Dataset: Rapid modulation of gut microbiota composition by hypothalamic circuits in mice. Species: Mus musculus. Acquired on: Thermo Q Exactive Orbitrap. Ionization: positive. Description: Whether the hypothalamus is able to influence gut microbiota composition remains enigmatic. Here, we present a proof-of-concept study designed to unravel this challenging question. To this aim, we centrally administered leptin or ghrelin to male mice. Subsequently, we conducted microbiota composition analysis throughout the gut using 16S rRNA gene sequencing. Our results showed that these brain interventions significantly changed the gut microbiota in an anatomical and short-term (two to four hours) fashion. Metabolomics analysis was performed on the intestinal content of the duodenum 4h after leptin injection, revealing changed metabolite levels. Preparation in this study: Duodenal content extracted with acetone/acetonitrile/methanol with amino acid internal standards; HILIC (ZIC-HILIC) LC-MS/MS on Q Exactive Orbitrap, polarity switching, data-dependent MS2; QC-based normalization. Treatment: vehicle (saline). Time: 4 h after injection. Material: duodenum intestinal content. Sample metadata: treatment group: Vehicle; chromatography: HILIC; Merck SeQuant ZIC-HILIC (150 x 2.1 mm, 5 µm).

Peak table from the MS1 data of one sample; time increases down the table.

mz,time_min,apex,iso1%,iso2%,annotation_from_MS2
136.0757,9.93,1.7e7,-,-,C8H10NO+
192.1083,9.93,1.5e7,-,-,
165.0546,9.93,1.4e7,-,-,C9H9O3+
123.0440,9.93,6.4e6,-,-,
118.0862,10.03,2.8e9,4,-,
235.1650,10.03,2.4e8,10,-,
119.0834,10.03,1.1e7,7,-,
230.1861,10.03,2.7e6,-,-,
132.1019,10.09,1.8e8,6,-,C6H14NO2+
119.0895,10.09,1.5e8,8,-,
138.0549,10.09,4.5e7,7,-,C7H8NO2+
118.0906,10.09,1.5e7,-,-,
118.0897,10.09,1.2e7,-,-,
139.1190,10.09,1.1e7,-,-,
118.0918,10.09,9.3e6,-,-,
144.1018,10.09,9.3e6,6,-,
118.1210,10.09,6.7e6,-,-,
86.0964,10.09,5.3e6,4,-,
118.0529,10.09,4.2e6,-,-,
140.0680,10.09,2.4e6,-,-,
131.1178,10.14,7.4e6,-,-,N-acetylputrescine; C6H14N2O [M+H]+
90.0913,10.14,3.8e6,-,-,
151.0614,10.14,3.7e6,-,-,C6H7N4O+
116.0707,10.19,6.1e8,0,-,
122.0842,10.19,1.3e8,-,-,
117.0740,10.19,3.5e7,3,-,
70.0652,10.19,1.8e7,2,-,
121.0808,10.19,4.4e6,-,-,
177.1344,10.19,2.7e6,-,-,
132.0768,10.24,8.8e6,-,-,
114.0663,10.24,7.1e6,-,-,C4H8N3O+
104.0707,10.35,7.3e7,4,-,
87.0441,10.35,6.0e6,-,-,
86.0601,10.35,3.2e6,-,-,C4H8NO+
95.0604,10.40,8.7e6,6,-,C5H7N2+
262.1283,10.40,7.1e6,12,-,CAR 4:1;O2; C11H19NO6 [M+H]+
290.1596,10.40,5.4e6,-,-,CAR 6:1;O2; C13H23NO6 [M+H]+
141.1135,10.40,5.1e6,6,-,
150.0583,10.46,1.5e7,-,-,Methionine; C5H11NO2S [M+H]+
267.1337,10.46,1.2e7,-,-,
90.0914,10.46,5.1e6,-,-,
134.0811,10.46,3.9e6,5,-,
123.0553,10.46,3.4e6,-,-,
137.0458,10.46,2.2e6,-,-,
83.0604,10.51,8.1e7,5,-,
81.0448,10.51,2.3e7,-,-,
368.0940,10.51,7.3e6,-,-,
95.0605,10.51,7.2e6,7,-,C5H7N2+
127.1230,10.51,6.7e6,-,-,
162.1125,10.56,2.9e9,8,1,C7H16NO3+
163.1098,10.56,1.1e7,-,-,
323.2174,10.56,4.3e6,-,-,C14H31N2O6+
103.0390,10.56,3.8e6,7,-,
162.1695,10.62,2.8e6,-,-,
79.9894,10.62,2.5e6,-,-,
84.9113,10.67,2.1e7,-,-,
125.9378,10.67,1.7e7,-,-,
62.0602,10.67,8.5e6,-,-,
127.9352,10.67,6.6e6,-,-,
200.0683,10.72,4.0e7,7,7,C7H15KNO3+
81.9878,10.72,1.2e7,-,-,
63.0636,10.77,2.2e6,-,-,
83.0604,10.82,6.0e7,-,-,
122.9246,10.88,7.2e7,1,16,
206.8859,10.88,2.5e7,-,-,
290.8471,10.88,1.5e7,-,-,
208.8840,10.88,5.1e6,-,-,
292.8450,10.88,4.0e6,-,-,
374.8084,10.88,3.9e6,-,-,
79.9897,10.93,2.6e8,2,9,
201.9337,10.93,5.8e7,-,-,
83.0604,10.93,5.1e7,-,-,
62.0603,10.93,1.4e7,11,-,
203.9321,10.93,7.5e6,-,-,
364.9039,10.93,7.3e6,-,-,
126.0220,10.99,3.2e8,2,4,
163.9778,10.99,6.9e7,-,-,
143.0485,10.99,5.4e7,-,-,
251.0364,10.99,2.9e7,-,-,
167.0484,10.99,9.6e6,-,-,C4H11N2O3S+
165.9759,10.99,3.9e6,-,-,
145.0443,10.99,2.5e6,-,-,
127.0213,10.99,2.3e6,-,-,
151.0615,11.04,6.9e6,6,-,
90.0913,11.04,4.9e6,-,-,
141.1135,11.04,4.4e6,-,-,
122.0965,11.04,2.6e6,-,-,
104.0706,11.09,7.4e6,-,-,C4H10NO2+
229.1546,11.09,5.3e6,12,-,C11H21N2O3+
132.0657,11.09,5.0e6,6,-,
245.1858,11.09,2.9e6,-,-,C12H25N2O3+
72.0809,11.09,2.9e6,-,-,
132.1018,11.15,1.2e8,7,-,C6H14NO2+
120.0656,11.15,5.9e7,4,-,C4H10NO3+
62.0603,11.15,1.1e7,-,-,
139.1190,11.15,8.0e6,-,-,
90.0532,11.15,5.7e6,-,-,
125.0761,11.15,5.5e6,-,-,
124.1001,11.15,3.4e6,-,-,
241.1544,11.15,3.1e6,12,-,C12H21N2O3+
90.0321,11.15,2.6e6,-,-,
74.0601,11.15,2.3e6,-,-,
102.0550,11.15,2.2e6,-,-,
90.0550,11.20,9.2e8,3,-,
116.0707,11.20,5.9e7,5,-,C5H10NO2+
94.0620,11.20,1.1e7,-,-,
122.0844,11.20,1.0e7,-,-,
217.1546,11.20,6.2e6,-,-,C10H21N2O3+
131.0816,11.20,4.6e6,-,-,
130.0864,11.20,3.4e6,-,-,C6H12NO2+
91.0520,11.20,3.3e6,-,-,
133.0738,11.25,2.1e7,5,-,
132.0706,11.25,6.1e6,-,-,
170.0326,11.25,6.1e6,-,-,
132.0375,11.25,2.9e6,-,-,
132.0850,11.25,2.3e6,-,-,
90.0514,11.25,2.3e6,-,-,
132.0768,11.30,2.3e9,0,-,
263.1460,11.30,1.6e8,9,1,C8H19N6O4+
133.0800,11.30,1.0e8,2,-,
83.0604,11.30,5.5e7,-,-,
81.0448,11.30,1.7e7,-,-,C4H5N2+
247.0575,11.30,3.0e6,-,-,
264.1429,11.30,2.9e6,-,-,
154.0586,11.35,4.9e6,-,-,
166.0863,11.41,3.0e7,9,-,Phenylalanine; C9H11NO2 [M+H]+
189.1233,11.41,6.7e6,-,-,
161.0921,11.41,6.5e6,-,-,C6H13N2O3+
144.1019,11.41,5.9e6,-,-,C7H14NO2+
120.0808,11.41,5.0e6,7,-,
110.0271,11.46,2.9e7,2,-,
64.0160,11.46,4.4e6,-,-,
148.0605,11.51,1.5e8,5,10,C5H9NO4 [M+H]+
83.0604,11.51,7.4e7,-,-,
130.0500,11.51,1.1e7,-,-,
118.0611,11.51,1.1e7,-,-,
95.0604,11.51,8.0e6,-,-,C5H7N2+
120.1019,11.51,3.0e6,-,-,C5H14NO2+
173.0921,11.51,2.9e6,-,-,
308.0909,11.57,3.4e7,10,-,
265.1116,11.57,1.7e7,12,4,Thiamine; C12H17N4OS [M]+
105.0422,11.57,1.1e7,-,-,
194.1024,11.57,6.1e6,7,-,C7H16NO5+
129.0659,11.57,3.3e6,-,-,C5H9N2O2+
122.0713,11.57,2.7e6,-,-,
330.0728,11.62,9.0e6,-,-,
352.0547,11.62,6.3e6,-,-,
374.0366,11.62,5.8e6,-,-,
192.0243,11.62,2.2e6,-,-,
64.0160,11.67,1.5e8,3,-,
105.0424,11.67,1.2e8,5,-,
158.9641,11.67,7.3e7,2,1,
226.9514,11.67,6.7e7,3,1,
132.0033,11.67,2.7e7,-,-,
294.9388,11.67,2.4e7,4,1,
362.9261,11.67,1.5e7,5,-,
430.9136,11.67,9.7e6,7,-,
498.9012,11.67,6.0e6,-,-,
566.8887,11.67,4.0e6,-,-,
172.9798,11.67,2.5e6,-,-,
634.8760,11.67,2.4e6,-,-,
139.1191,11.72,2.8e6,-,-,
133.1053,11.72,2.7e6,-,-,
83.0604,11.78,5.8e7,0,-,
231.1702,11.78,3.6e6,14,-,
64.0160,11.83,9.0e7,4,-,
105.0425,11.83,6.9e7,-,-,
147.0765,11.83,1.3e7,5,-,Glutamine; C5H10N2O3 [M+H]+
120.0033,11.83,6.2e6,-,-,
191.0404,11.83,5.3e6,-,-,
130.0500,11.83,2.8e6,-,-,
76.0394,11.94,5.6e7,0,-,
136.0482,11.94,2.3e6,-,-,
81.0449,12.04,1.6e7,-,-,
106.0500,12.04,1.5e7,3,-,
133.0608,12.04,1.2e7,-,-,
90.0915,12.04,4.0e6,-,-,
90.0550,12.10,3.5e7,-,-,
134.0448,12.10,7.8e6,4,-,Aspartic acid; C4H7NO4 [M+H]+
120.1019,12.10,3.5e6,5,-,C5H14NO2+
132.1019,12.15,3.1e7,-,-,
90.0551,12.21,2.6e7,0,-,
83.0604,12.26,6.3e7,-,-,
361.1827,12.31,6.4e6,12,-,C13H25N6O6+
83.0604,12.47,5.8e7,-,-,
120.0808,12.47,2.7e6,-,-,
176.1029,12.58,1.5e7,7,-,Citrulline; C6H13N3O3 [M+H]+
198.0849,12.58,3.1e6,-,-,
166.0862,12.63,1.8e7,-,-,Phenylalanine; C9H11NO2 [M+H]+
120.0655,12.63,6.2e6,-,-,
151.0615,12.63,3.5e6,-,-,C6H7N4O+
120.0807,12.63,2.8e6,-,-,
216.0631,12.74,3.3e7,5,-,
83.0604,12.85,6.3e7,-,-,
132.0768,12.85,1.1e7,4,-,
95.0604,12.85,7.2e6,-,-,C5H7N2+
90.0913,12.85,4.7e6,-,-,
81.0448,12.90,1.9e7,-,-,C4H5N2+
242.1149,13.01,5.1e6,8,-,
104.1070,13.12,3.5e6,-,-,C5H14NO [M]+
151.0614,13.17,4.5e6,-,-,C6H7N4O+
137.0458,13.17,2.4e6,-,-,
269.1606,13.28,6.4e6,10,-,
83.0604,13.44,8.7e7,4,-,
90.0550,13.44,3.3e7,-,-,
280.0917,13.44,1.1e7,8,-,
116.0706,13.44,1.0e7,-,-,
296.0655,13.44,2.2e6,10,6,C8H20NO6P [M+K]+
258.1101,13.49,9.0e8,9,1,
515.2130,13.49,6.1e7,17,3,C16H41N2O12P2+
772.3152,13.49,5.2e6,30,-,
537.1947,13.49,4.2e6,18,5,C16H40N2NaO12P2+
259.1079,13.49,3.2e6,-,-,
124.9991,13.49,2.7e6,-,-,
64.5264,13.49,2.1e6,-,-,
184.0732,13.49,2.1e6,-,-,C5H15NO4P+
90.0550,13.75,1.9e7,-,-,
90.0913,13.75,5.0e6,-,-,
132.0768,13.75,3.4e6,5,-,
81.0448,13.81,1.8e7,-,-,
115.0697,14.13,6.4e6,-,-,
64.0160,14.13,3.0e6,3,-,
120.0655,14.18,4.3e6,-,-,
151.0614,14.24,3.7e6,-,-,C6H7N4O+
137.0458,14.24,2.8e6,-,-,
90.0913,14.34,5.3e6,-,-,
227.1249,14.34,3.0e6,7,-,C8H15N6O2+
64.0160,14.34,2.7e6,3,-,
114.0663,14.39,1.6e8,4,-,C4H8N3O+
184.0734,14.55,5.7e8,5,-,C5H15NO4P+
83.0604,14.55,8.3e7,-,-,
367.1391,14.55,6.9e7,11,2,
550.2052,14.55,1.1e7,15,4,
206.0551,14.55,6.2e6,5,-,
76.0393,14.61,2.2e6,-,-,
90.0550,14.82,4.2e7,-,-,
81.0448,14.82,1.7e7,5,1,
116.0705,14.82,1.0e7,-,-,
166.0862,14.82,9.6e6,-,-,Phenylalanine; C9H11NO2 [M+H]+
76.0393,14.82,5.3e6,-,-,
83.0604,14.87,7.0e7,-,-,
255.1448,14.87,4.2e6,12,-,
203.1502,14.92,7.3e6,8,-,C8H19N4O2+
132.0768,15.03,2.5e6,5,-,
90.0914,15.24,5.6e6,-,-,
151.0352,15.24,3.0e6,4,13,
227.1249,15.24,2.8e6,-,-,C8H15N6O2+
74.0601,15.24,2.2e6,-,-,
132.1019,15.35,3.4e7,-,-,
151.0614,15.35,4.8e6,-,-,C6H7N4O+
120.0655,15.35,3.3e6,-,-,
104.0706,15.35,2.8e6,4,3,C4H10NO2+
139.1190,15.35,2.3e6,-,-,
292.2016,15.51,2.6e6,17,-,C16H26N3O2+
260.1966,15.51,2.1e6,11,-,H-Lys-Leu-OH; C12H25N3O3 [M+H]+
81.0448,15.57,1.6e7,-,-,
104.1070,15.62,3.3e6,6,-,C5H14NO+
64.0160,15.62,2.5e6,-,-,
170.0923,15.94,3.5e6,8,-,
90.0914,16.04,5.8e6,-,-,
156.0768,16.15,8.6e7,7,-,
165.0880,16.15,2.0e7,0,-,
151.0615,16.15,4.8e6,-,-,C6H7N4O+
137.0458,16.15,3.4e6,-,-,
110.0714,16.15,3.0e6,5,-,C5H8N3+
83.0604,16.20,5.4e7,-,-,
64.0160,16.26,2.3e6,-,-,
175.1440,16.47,2.8e6,10,-,C8H19N2O2+
175.1190,16.52,3.6e7,6,-,
111.0554,16.52,3.0e6,-,-,
116.0706,16.58,6.2e6,-,-,
151.0615,16.58,4.1e6,-,-,C6H7N4O+
137.0458,16.58,2.9e6,-,-,
120.0655,16.58,2.4e6,-,-,
81.0449,16.63,1.2e7,-,-,
81.0448,16.74,1.5e7,-,-,
227.1138,16.79,4.7e6,9,-,C9H15N4O3+
83.0604,16.84,5.1e7,-,-,
90.0550,16.84,1.7e7,-,-,
111.0554,16.84,2.2e6,-,-,
151.0614,16.90,3.6e6,-,-,C6H7N4O+
147.1128,16.95,1.6e7,6,-,
179.1284,16.95,4.9e6,2,-,
130.0863,16.95,3.1e6,6,-,
83.0604,17.06,5.2e7,-,-,
185.1285,17.11,2.1e6,18,-,
64.0160,17.17,2.8e6,-,-,
189.1597,17.38,6.0e6,10,-,Nepsilon;nepsilon;nepsilon-trimethyllysine; C9H20N2O2 [M+H]+
116.0705,17.54,6.2e6,-,-,
151.0614,17.54,3.9e6,-,-,C6H7N4O+
90.0550,17.59,1.3e7,-,-,
90.0913,17.59,5.3e6,-,-,
95.0604,17.59,5.1e6,-,-,C5H7N2+
81.0448,17.65,1.4e7,-,-,C4H5N2+
90.0914,17.86,5.0e6,-,-,
95.0604,17.86,4.6e6,-,-,C5H7N2+
83.0604,17.91,4.6e7,0,-,
81.0448,18.40,1.3e7,-,-,C4H5N2+
83.0604,18.45,4.2e7,-,-,
95.0604,18.56,4.0e6,-,-,C5H7N2+
151.0615,18.56,3.9e6,-,-,C6H7N4O+
83.0604,18.67,4.3e7,-,-,
83.0604,19.04,4.6e7,-,-,
90.0913,19.04,4.9e6,-,-,
95.0604,19.04,4.2e6,-,-,C5H7N2+
105.0424,19.04,2.2e6,-,-,C4H6N2Na+
90.0550,19.09,1.2e7,-,-,
126.1026,19.20,2.4e6,6,-,C6H12N3+
151.0614,19.36,4.1e6,-,-,C6H7N4O+
188.1757,19.47,4.4e6,9,-,N1-Acetylspermidine; C9H21N3O [M+H]+
137.0458,19.47,3.0e6,-,-,
81.0448,19.52,1.2e7,-,-,C4H5N2+
90.0550,19.58,9.1e6,-,-,
83.0604,19.68,3.8e7,-,-,
81.0448,19.79,1.2e7,-,-,C4H5N2+
95.0604,19.84,4.0e6,-,-,C5H7N2+
151.0614,19.95,3.3e6,-,-,C6H7N4O+
90.0549,20.11,1.1e8,3,-,
132.1018,20.11,9.3e7,7,-,
118.0861,20.11,4.0e7,6,5,
116.0705,20.11,1.6e7,5,-,
86.0964,20.11,9.5e6,-,-,C5H12N+
166.0862,20.11,8.7e6,-,-,Phenylalanine; C9H11NO2 [M+H]+
139.1188,20.11,7.2e6,-,-,
150.0582,20.11,5.9e6,-,-,Methionine; C5H11NO2S [M+H]+
72.0808,20.11,5.8e6,4,-,
76.0393,20.11,5.8e6,2,-,
124.0999,20.11,3.5e6,-,-,
104.0705,20.11,3.3e6,4,-,
122.0843,20.11,3.3e6,-,-,
120.0655,20.11,2.7e6,-,-,
81.0447,20.16,8.1e6,-,-,
115.0695,20.22,2.7e6,-,-,
90.0550,20.27,1.0e7,-,-,
81.0448,20.43,1.2e7,-,-,C4H5N2+
90.0913,20.54,5.6e6,-,-,
167.0128,20.54,3.2e6,5,-,
151.0614,20.59,4.3e6,-,-,C6H7N4O+
137.0458,20.59,3.4e6,-,-,
90.0550,20.64,6.5e6,-,-,
81.0448,20.70,1.2e7,-,-,C4H5N2+
90.0914,20.70,4.9e6,-,-,
95.0604,20.70,4.2e6,-,-,C5H7N2+
83.0604,20.75,4.0e7,-,-,
116.0706,20.91,2.3e6,-,-,
151.0614,21.07,3.3e6,-,-,C6H7N4O+
81.0449,21.13,1.0e7,-,-,
95.0604,21.13,4.1e6,-,-,C5H7N2+
132.1019,21.18,6.1e6,-,-,
83.0604,21.24,4.6e7,0,-,
105.0424,21.24,2.3e6,-,-,C4H6N2Na+
151.0614,21.29,3.1e6,-,-,C6H7N4O+
116.0706,21.29,2.3e6,-,-,
132.1019,21.45,6.5e6,-,-,
81.0448,21.66,1.2e7,-,-,
100.0757,21.72,2.5e6,-,-,
89.1073,21.77,2.9e6,5,-,
90.0914,21.88,5.3e6,-,-,C4H12NO+
95.0604,21.88,4.1e6,-,-,C5H7N2+
116.0706,21.88,2.3e6,-,-,
74.0965,21.88,2.2e6,5,-,
151.0614,21.93,3.2e6,-,-,C6H7N4O+
137.0458,21.93,2.5e6,-,-,
83.0604,22.09,4.3e7,-,-,
90.0550,22.09,5.2e6,-,-,
151.0614,22.31,3.2e6,-,-,C6H7N4O+
83.0604,22.68,4.4e7,-,-,
81.0448,22.68,1.2e7,-,-,
90.0914,22.68,5.0e6,-,-,
95.0604,22.68,4.2e6,-,-,C5H7N2+
64.0160,22.68,2.7e6,-,-,
116.0705,23.11,2.5e6,-,-,
151.0614,23.27,3.5e6,-,-,C6H7N4O+
90.0550,23.48,8.9e6,-,-,
132.1019,23.48,8.1e6,-,-,
116.0705,23.48,3.4e6,-,-,
90.0913,23.64,5.0e6,-,-,
90.0550,23.69,7.4e6,-,-,
83.0604,23.75,4.3e7,-,-,
151.0614,23.75,3.1e6,-,-,C6H7N4O+
81.0448,23.91,1.2e7,-,-,
90.0550,24.17,9.0e6,-,-,
132.1019,24.17,7.8e6,-,-,
81.0448,24.28,1.1e7,-,-,
116.0705,24.39,2.8e6,-,-,
83.0604,24.55,4.8e7,-,-,
95.0604,24.55,4.7e6,-,-,C5H7N2+
151.0614,24.65,3.5e6,-,-,C6H7N4O+
81.0448,24.71,1.2e7,-,-,
105.0423,24.98,2.4e6,-,-,C4H6N2Na+
81.0448,25.08,1.0e7,-,-,
90.0549,25.14,1.7e7,3,-,
132.1019,25.14,9.7e6,-,-,
105.0423,25.30,2.5e6,-,-,C4H6N2Na+
90.0913,25.35,6.1e6,-,-,
83.0604,25.40,5.1e7,-,-,
132.1019,25.51,5.6e6,-,-,
95.0603,25.56,5.8e6,-,-,C5H7N2+
151.0614,25.56,3.6e6,-,-,C6H7N4O+
81.0448,25.83,1.5e7,-,-,
